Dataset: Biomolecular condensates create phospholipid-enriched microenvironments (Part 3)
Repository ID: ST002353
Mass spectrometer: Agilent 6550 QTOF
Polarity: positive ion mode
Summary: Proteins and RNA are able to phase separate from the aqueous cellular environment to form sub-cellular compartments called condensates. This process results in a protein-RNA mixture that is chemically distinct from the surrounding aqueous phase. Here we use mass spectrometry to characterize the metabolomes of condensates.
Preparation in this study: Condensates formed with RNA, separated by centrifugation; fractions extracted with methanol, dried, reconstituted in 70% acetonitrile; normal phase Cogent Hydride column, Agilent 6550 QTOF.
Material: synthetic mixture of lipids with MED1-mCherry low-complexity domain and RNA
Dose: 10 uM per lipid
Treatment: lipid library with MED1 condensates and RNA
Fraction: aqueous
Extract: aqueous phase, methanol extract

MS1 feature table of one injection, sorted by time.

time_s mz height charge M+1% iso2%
162 414.287 7.8e3 - - -
163 131.034 3.7e4 - - -
163 229.069 3.6e4 - - -
163 446.073 1.8e4 - - -
163 371.314 1.7e4 - - -
163 184.045 1.3e4 - - -
163 355.320 1.2e4 - - -
163 369.337 9.8e3 - - -
164 381.986 4.9e4 - - -
164 317.057 4.2e4 - - -
164 122.094 2.2e4 - - -
164 207.065 2.1e4 - - -
164 299.257 1.5e4 - - -
164 323.184 1.3e4 - - -
165 289.062 4.8e4 - - -
165 238.144 4.3e4 - - -
165 299.161 3.8e4 - - -
165 282.155 3.5e4 - - -
165 312.200 3.2e4 - - -
165 266.212 2.9e4 - - -
165 331.054 2.5e4 - - -
165 245.100 2.5e4 - - -
166 292.115 4.8e4 - - -
166 164.092 3.6e4 - - -
166 165.055 2.9e4 - - -
166 663.455 2.0e4 - - -
168 143.077 3.4e4 - - -
169 131.081 4.9e4 - - -
169 129.066 3.4e4 - - -
169 144.066 3.4e4 - - -
169 247.093 3.1e4 - - -
169 283.225 2.1e4 - - -
169 271.191 2.0e4 - - -
170 89.060 2.2e4 - - -
170 328.232 2.0e4 - - -
170 253.172 2.0e4 - - -
170 638.102 1.9e4 - - -
170 285.242 1.8e4 - - -
171 177.112 2.6e4 - - -
171 209.154 2.5e4 - - -
172 420.333 5.3e4 - - -
172 223.206 3.9e4 - - -
172 260.166 3.8e4 - - -
172 241.216 3.0e4 - - -
172 307.300 2.8e4 - - -
172 255.232 2.7e4 - - -
172 227.165 2.5e4 - - -
172 213.186 2.2e4 - - -
172 89.069 2.1e4 - - -
172 311.257 2.0e4 - - -
172 432.239 2.0e4 - - -
172 285.207 1.9e4 - - -
172 283.263 1.9e4 - - -
173 225.149 4.3e4 - - -
173 254.175 3.2e4 - - -
173 269.248 3.0e4 - - -
173 291.265 2.8e4 - - -
173 263.237 2.7e4 - - -
173 297.279 2.0e4 - - -
173 257.176 1.9e4 - - -
176 236.088 3.3e4 - - -
177 295.209 5.2e4 - - -
177 321.326 3.7e4 - - -
177 277.264 3.7e4 - - -
177 149.034 3.6e4 - - -
177 255.206 2.5e4 - - -
177 236.104 2.5e4 - - -
177 297.253 2.2e4 - - -
177 283.236 2.2e4 - - -
177 222.128 2.1e4 - - -
177 312.213 2.1e4 - - -
177 239.165 1.9e4 - - -
178 292.202 4.5e4 - - -
178 326.214 3.0e4 - - -
178 204.099 2.9e4 - - -
178 263.246 2.7e4 - - -
178 227.176 2.5e4 - - -
179 415.219 4.8e4 - - -
179 227.212 2.6e4 - - -
179 282.218 1.8e4 - - -
181 209.163 2.9e4 - - -
182 296.107 4.7e4 - - -
183 420.339 5.2e4 - - -
183 89.079 2.3e4 - - -
183 901.238 2.3e4 - - -
183 790.591 2.1e4 - - -
184 260.167 4.4e4 - - -
184 213.197 2.4e4 - - -
185 236.100 2.4e4 - - -
187 351.233 2.4e4 - - -
187 208.182 2.0e4 - - -
187 177.100 1.9e4 - - -
190 122.106 2.0e4 - - -
195 190.101 2.1e4 - - -
195 314.230 2.0e4 - - -
196 167.101 4.8e4 - - -
196 133.093 2.5e4 - - -
198 177.119 2.3e4 - - -
198 241.184 2.1e4 - - -
198 208.179 1.8e4 - - -
